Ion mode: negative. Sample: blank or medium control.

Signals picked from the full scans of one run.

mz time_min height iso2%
171.013 12.66 4.9e4 -
174.505 12.66 4.5e4 -
194.019 12.70 1.4e5 -
406.900 12.70 1.4e5 -
202.012 12.70 9.2e4 -
215.020 12.70 6.4e4 -
290.901 12.70 4.9e4 -
263.005 12.70 4.9e4 -
254.042 12.70 3.8e4 -
136.941 12.73 1.1e5 -
203.029 12.73 6.3e4 -
295.021 12.73 5.7e4 -
125.003 12.76 1.1e5 -
140.034 12.76 5.6e4 -
207.999 12.76 5.0e4 -
208.035 12.80 1.3e5 -
224.929 12.80 1.0e5 -
162.955 12.80 6.2e4 -
208.044 12.80 6.1e4 -
303.026 12.80 6.1e4 -
278.042 12.80 5.7e4 -
200.910 12.80 5.7e4 -
118.007 12.80 5.4e4 -
124.993 12.83 9.6e4 -
222.028 12.83 5.1e4 -
106.040 12.87 1.6e5 -
136.008 12.87 1.4e5 -
124.003 12.87 6.0e4 -
297.152 12.87 5.1e4 -
257.238 12.87 5.0e4 -
148.960 12.87 4.3e4 -
330.998 12.87 4.1e4 -
194.019 12.90 1.4e5 -
85.011 12.90 8.7e4 -
120.019 12.90 6.4e4 -
118.039 12.90 5.7e4 -
330.027 12.90 5.3e4 -
142.022 12.90 4.4e4 -
259.009 12.90 4.0e4 -
302.015 12.90 4.0e4 -
